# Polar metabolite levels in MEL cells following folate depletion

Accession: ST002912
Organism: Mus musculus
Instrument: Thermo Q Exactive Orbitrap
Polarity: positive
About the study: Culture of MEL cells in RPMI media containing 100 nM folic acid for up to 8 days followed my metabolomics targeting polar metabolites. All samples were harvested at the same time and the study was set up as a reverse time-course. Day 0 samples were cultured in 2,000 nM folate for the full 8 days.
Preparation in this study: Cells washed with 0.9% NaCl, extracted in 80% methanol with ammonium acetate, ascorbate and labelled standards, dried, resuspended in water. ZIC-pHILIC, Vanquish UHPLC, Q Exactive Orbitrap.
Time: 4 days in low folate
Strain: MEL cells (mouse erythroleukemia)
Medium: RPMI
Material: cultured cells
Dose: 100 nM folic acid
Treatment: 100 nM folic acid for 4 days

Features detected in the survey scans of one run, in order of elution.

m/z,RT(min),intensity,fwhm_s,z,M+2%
793.646,14.12,7.8e4,6,-,-
144.138,14.12,7.4e4,61,-,-
175.182,14.12,6.3e4,6,-,-
464.373,14.14,8.0e4,66,-,-
175.057,14.16,1.4e5,7,-,-
779.974,14.16,8.2e4,6,-,-
933.401,14.19,1.4e5,7,-,-
70.065,14.21,3.7e5,9,-,-
779.790,14.21,2.2e5,4,-,-
175.106,14.21,1.7e5,9,-,-
708.509,14.21,6.9e4,13,-,-
100.112,14.21,6.5e4,10,-,-
179.990,14.21,5.7e4,6,-,-
155.107,14.21,5.5e4,9,-,-
175.111,14.24,7.5e5,10,-,-
175.108,14.24,2.5e5,18,-,-
175.136,14.24,1.0e5,6,-,-
175.103,14.24,1.0e5,15,-,-
254.092,14.26,1.3e5,21,-,-
179.090,14.26,8.2e4,6,-,-
292.198,14.26,8.0e4,15,-,-
116.107,14.26,6.4e4,336,-,-
253.096,14.27,8.8e4,23,-,-
175.182,14.29,2.3e5,7,-,-
714.390,14.29,1.4e5,6,-,-
157.108,14.29,1.0e5,22,-,-
391.052,14.29,8.6e4,23,-,-
173.103,14.31,4.0e5,25,-,-
393.194,14.31,1.8e5,15,-,-
558.986,14.31,1.1e5,16,-,-
245.233,14.31,1.0e5,68,-,-
91.743,14.31,9.1e4,13,-,-
235.057,14.31,8.3e4,25,-,-
857.764,14.31,7.2e4,9,-,-
70.065,14.34,5.2e5,7,-,-
158.092,14.34,5.1e5,23,-,-
386.206,14.34,4.9e5,15,-,-
219.109,14.34,4.6e5,20,-,-
174.088,14.34,2.5e5,23,-,-
184.130,14.34,1.5e5,23,-,-
213.075,14.34,1.5e5,22,-,-
207.109,14.34,1.1e5,21,-,-
415.176,14.34,8.6e4,15,-,-
381.220,14.34,8.3e4,12,-,-
396.215,14.34,7.1e4,4,-,-
75.076,14.34,7.0e4,9,-,-
73.063,14.34,6.9e4,6,-,-
229.117,14.34,5.7e4,7,-,-
112.087,14.36,6.4e5,21,-,-
371.212,14.36,4.7e5,13,1,-
714.810,14.36,4.7e5,9,-,-
138.105,14.36,4.6e5,12,-,-
116.071,14.36,3.6e5,26,-,-
129.113,14.36,2.9e5,16,-,-
359.238,14.36,2.5e5,11,-,-
241.065,14.36,9.7e4,20,-,-
128.082,14.36,9.4e4,22,-,-
247.176,14.36,8.8e4,12,-,-
212.164,14.36,5.9e4,106,-,-
160.181,14.36,5.9e4,10,-,-
219.083,14.38,4.3e5,23,-,-
387.210,14.38,8.5e4,10,-,-
198.104,14.38,8.0e4,20,-,-
259.075,14.38,5.4e4,6,-,-
184.124,14.41,4.8e5,28,-,-
177.123,14.41,4.5e5,25,-,-
175.181,14.41,2.1e5,9,-,-
428.036,14.41,2.1e5,14,1,-
177.119,14.41,1.3e5,22,-,-
112.112,14.41,1.2e5,37,-,-
185.165,14.41,8.3e4,65,-,-
128.071,14.41,7.8e4,10,-,-
179.990,14.41,6.4e4,15,-,-
145.108,14.43,3.5e5,25,-,-
146.092,14.43,2.0e5,29,-,-
136.103,14.43,1.5e5,23,-,-
148.108,14.43,1.3e5,19,-,-
175.196,14.43,1.2e5,26,-,-
140.126,14.43,1.2e5,333,-,-
147.162,14.43,7.7e4,16,-,-
90.055,14.43,6.2e4,116,-,-
321.912,14.43,5.7e4,4,-,-
100.112,14.43,5.5e4,6,-,-
73.063,14.43,5.3e4,7,-,-
175.111,14.46,7.2e5,15,-,-
175.127,14.46,6.0e5,7,-,-
779.518,14.46,2.6e5,4,-,-
436.342,14.46,2.0e5,341,-,-
539.993,14.46,8.4e4,15,-,-
156.149,14.46,7.5e4,268,-,-
714.975,14.48,1.4e5,9,-,-
254.175,14.48,6.2e4,12,-,-
779.428,14.51,2.0e5,7,-,-
91.743,14.51,6.2e4,18,-,-
252.144,14.51,5.6e4,4,-,-
148.060,14.53,2.1e5,6,-,-
182.165,14.53,1.9e5,318,-,-
779.334,14.53,7.7e4,6,-,-
84.044,14.53,6.7e4,7,-,-
228.232,14.53,6.5e4,268,-,-
131.118,14.53,6.2e4,16,-,-
437.345,14.53,5.8e4,126,-,-
328.223,14.53,5.4e4,13,-,-
175.112,14.56,2.9e5,15,-,-
198.112,14.56,7.9e4,258,-,-
210.196,14.58,2.2e5,321,-,-
258.110,14.60,9.8e4,4,-,-
175.057,14.63,9.1e4,7,-,-
714.393,14.63,8.2e4,6,-,-
252.665,14.63,7.3e4,21,-,-
227.175,14.63,6.0e4,199,-,-
175.180,14.65,7.0e4,10,-,-
175.127,14.68,2.1e5,19,-,-
714.892,14.70,1.3e5,16,-,-
252.163,14.73,2.2e5,24,-,-
171.185,14.73,6.4e4,203,-,-
316.284,14.73,5.9e4,22,-,-
779.789,14.73,5.3e4,6,-,-
175.125,14.75,1.2e5,13,-,-
155.107,14.75,6.7e4,266,-,-
289.248,14.80,1.1e5,250,1,-
714.977,14.80,1.1e5,7,-,-
247.093,14.80,7.1e4,60,-,-
230.139,14.80,5.8e4,126,-,-
202.180,14.83,4.1e5,547,-,-
779.701,14.83,1.1e5,7,-,-
258.110,14.83,9.9e4,7,-,-
241.154,14.83,6.7e4,272,-,-
120.102,14.85,5.5e4,179,-,-
339.264,14.88,3.0e5,511,-,-
143.154,14.88,2.0e5,346,-,-
714.477,14.88,1.6e5,16,-,-
217.191,14.88,8.3e4,261,-,-
180.086,14.88,7.5e4,81,-,-
714.392,14.90,9.8e4,6,-,-
175.113,14.95,5.9e4,12,-,-
714.976,15.00,5.3e4,8,-,-
714.476,15.10,7.2e4,11,-,-
714.893,15.13,9.2e4,20,-,-
145.170,15.13,5.6e4,256,-,-
186.149,15.20,7.9e4,262,-,-
156.077,15.23,9.5e4,135,-,-
779.702,15.28,5.7e4,5,-,-
257.932,15.48,6.3e4,18,-,-
153.051,15.48,5.5e4,247,-,-
340.249,15.63,5.8e4,48,-,-
257.153,15.66,8.4e4,8,-,-
148.097,15.66,6.8e4,274,-,-
90.091,16.01,8.2e4,281,-,-
116.045,16.03,5.7e4,50,-,-
159.149,16.21,2.3e5,336,-,-
176.139,16.28,8.3e4,77,-,-
270.148,16.28,6.7e4,63,-,-
210.100,16.34,5.3e4,56,-,-
287.244,16.54,1.5e5,63,1,-
144.138,16.76,1.0e5,253,-,-
163.133,16.79,5.8e4,253,-,-
221.017,17.17,5.6e4,249,-,-
154.044,17.27,3.0e5,534,-,-
157.133,17.27,1.9e5,306,-,-
150.112,17.27,8.8e4,277,-,-
300.645,17.27,5.8e4,11,-,-
346.982,17.49,7.7e4,162,-,-
256.983,17.49,6.0e4,166,-,-
274.994,17.52,6.2e4,109,-,-
311.945,17.57,6.3e4,159,-,-
351.937,17.67,1.4e5,177,-,-
257.967,17.69,5.4e4,154,-,-
145.019,17.77,5.6e4,154,-,-
233.967,17.87,9.3e4,153,-,-
297.960,17.92,7.1e4,122,-,-
375.937,17.92,5.7e4,172,-,-
250.994,17.95,5.9e4,115,-,-
174.001,18.00,8.6e4,139,-,-
179.990,18.00,5.6e4,202,-,-
198.001,18.07,1.4e5,190,-,-
197.017,18.12,2.0e5,193,-,-
155.990,18.12,8.1e4,142,-,-
120.024,18.17,8.6e4,145,-,-
143.040,18.20,5.8e5,190,1,-
374.903,18.23,1.4e5,154,-,-
128.953,18.47,7.0e5,45,-,-
273.960,18.47,1.3e5,101,-,-
181.939,18.50,9.0e4,30,-,-
102.013,18.52,8.6e4,168,-,-
119.040,18.55,1.2e5,115,-,-
296.926,18.55,1.2e5,73,-,-
362.898,18.63,6.5e4,15,1,-
218.949,18.65,8.9e4,33,-,-
89.107,18.73,2.0e5,123,-,-
250.051,18.76,7.0e4,12,-,-
215.223,18.78,5.5e4,69,-,-
764.737,18.80,7.0e4,6,-,-
226.936,18.82,5.4e4,15,-,-
582.272,18.85,1.4e5,21,-,-
853.792,18.85,6.3e4,7,-,-
128.958,18.87,4.8e5,6,-,-
162.929,18.87,1.8e5,20,-,-
125.071,18.87,1.5e5,273,-,-
184.920,18.87,1.0e5,13,-,-
